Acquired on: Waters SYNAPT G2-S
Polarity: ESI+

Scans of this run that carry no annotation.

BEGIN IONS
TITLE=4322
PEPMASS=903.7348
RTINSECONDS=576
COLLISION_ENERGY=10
63.8840 2
175.1466 2
256.9361 2
281.1662 2
417.9145 2
602.5148 5
621.4761 5
623.4966 8
623.5112 3
624.4921 4
685.3441 3
717.5956 2
722.0262 4
756.0430 2
763.2043 2
826.0609 3
830.6086 5
872.7632 2
876.8421 2
900.4116 2
901.7969 2
903.7325 100
END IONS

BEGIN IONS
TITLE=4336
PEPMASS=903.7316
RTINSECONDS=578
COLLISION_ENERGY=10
320.2650 3
335.2534 2
409.7407 2
437.8123 5
602.5177 2
608.7295 2
621.3584 2
621.4814 4
622.4828 2
624.4886 2
625.5153 3
724.1012 2
748.2870 3
775.8170 2
815.4393 3
830.6463 2
871.8726 3
878.5641 2
898.7743 16
899.7853 4
901.8026 4
903.7322 100
END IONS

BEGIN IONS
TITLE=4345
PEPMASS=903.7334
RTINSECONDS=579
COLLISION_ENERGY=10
251.0014 1
260.0525 1
294.2316 2
488.3419 1
552.0016 1
599.8224 1
601.5060 1
621.4744 2
621.4874 4
623.4930 1
624.4797 2
625.5115 1
669.9625 2
731.6711 2
757.8888 2
758.4542 1
790.0192 1
833.0789 1
871.5192 1
882.7601 2
897.6267 2
903.7327 100
END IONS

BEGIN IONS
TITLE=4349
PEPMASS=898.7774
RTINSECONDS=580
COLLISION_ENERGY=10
81.0671 4
161.1299 7
245.2241 7
265.2510 8
455.9721 4
473.0704 5
567.6913 4
583.4820 7
599.4971 30
600.4958 22
601.5104 54
601.5320 12
602.5088 23
602.5225 12
603.6643 7
634.2009 4
693.3223 5
720.6571 8
881.7552 5
882.7559 9
893.6866 6
898.7753 100
END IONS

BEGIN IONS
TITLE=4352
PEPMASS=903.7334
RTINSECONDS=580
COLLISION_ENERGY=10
81.0550 1
244.1226 1
257.1909 3
395.2572 1
471.1200 3
525.6703 2
602.5175 3
603.5242 3
623.5038 3
629.5502 2
688.9305 2
714.9897 2
742.2880 3
761.6287 2
779.9263 2
789.4971 2
809.4126 3
857.0383 1
865.0520 1
869.0096 3
874.5250 2
903.7330 100
END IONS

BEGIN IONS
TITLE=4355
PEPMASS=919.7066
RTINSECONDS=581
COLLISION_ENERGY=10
178.1546 2
287.1327 2
578.5696 2
776.4939 2
856.7379 4
872.7603 6
872.7748 4
873.7664 3
874.7599 3
877.7254 2
881.7477 6
882.7542 4
893.6857 6
894.7028 4
898.7770 6
899.7761 3
900.7792 4
901.8090 2
903.7322 2
904.7210 2
904.7440 3
919.7037 100
END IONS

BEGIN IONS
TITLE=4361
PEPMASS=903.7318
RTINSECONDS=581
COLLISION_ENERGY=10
118.8377 2
471.1781 6
526.3285 6
589.3650 2
590.0584 3
600.5026 6
603.5263 6
621.4769 5
623.4840 6
623.5036 4
625.5429 6
691.4528 3
737.9563 3
772.2766 2
790.3741 2
818.1528 3
842.3903 4
847.6810 3
855.2025 4
893.7026 3
896.4551 3
903.7324 100
END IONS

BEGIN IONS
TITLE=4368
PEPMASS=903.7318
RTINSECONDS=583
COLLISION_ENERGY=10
75.0422 1
137.1766 1
568.8226 1
600.4985 3
601.5148 1
603.2314 2
603.5267 1
605.0903 2
621.4612 1
621.4777 5
622.4750 4
623.4787 2
623.5059 1
624.4831 2
699.7081 6
739.4489 1
754.5826 1
779.9908 3
815.5798 1
831.1976 1
901.7835 1
903.7331 100
END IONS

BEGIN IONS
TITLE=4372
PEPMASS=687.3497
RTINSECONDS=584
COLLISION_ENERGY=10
287.1067 26
288.1086 5
289.1165 1
300.1962 2
305.3366 2
321.1643 11
322.1702 1
330.7863 2
423.2314 8
441.2095 1
441.2379 4
441.2452 4
441.2554 2
497.3902 1
538.2925 1
551.2925 2
564.4976 2
585.2841 3
586.2859 2
623.7158 2
665.3119 1
687.3502 100
END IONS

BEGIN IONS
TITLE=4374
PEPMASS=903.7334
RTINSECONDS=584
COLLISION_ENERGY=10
184.0877 4
265.2448 2
397.1109 4
554.0680 2
555.9841 2
581.7887 2
600.7194 5
601.5089 2
602.5240 3
621.4794 2
623.4975 3
625.4954 4
643.7719 2
665.6194 2
667.3253 3
691.7440 2
702.5767 2
706.4631 1
773.9407 2
851.3450 2
872.7682 5
903.7329 100
END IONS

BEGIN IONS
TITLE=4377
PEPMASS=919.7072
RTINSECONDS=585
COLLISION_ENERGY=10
229.1626 2
323.8714 1
402.1481 1
410.0948 1
567.3622 1
575.5012 1
595.2155 1
633.2339 1
656.1783 1
672.3335 1
692.1149 1
716.0303 2
746.1662 1
756.4819 1
769.9999 2
782.5981 1
786.0010 2
787.5766 1
903.5425 1
905.4656 2
916.9933 1
919.7026 100
END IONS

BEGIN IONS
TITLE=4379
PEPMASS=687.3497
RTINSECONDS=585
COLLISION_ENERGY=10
218.7532 2
227.1226 1
287.1078 11
288.1107 4
289.1073 2
321.1655 7
322.1662 1
362.7740 1
423.2275 1
423.2541 1
424.2324 6
424.3790 1
438.6837 1
441.2403 5
442.2481 1
536.2905 1
561.5470 1
579.6771 1
629.2818 1
656.6703 1
677.7673 1
687.3510 100
END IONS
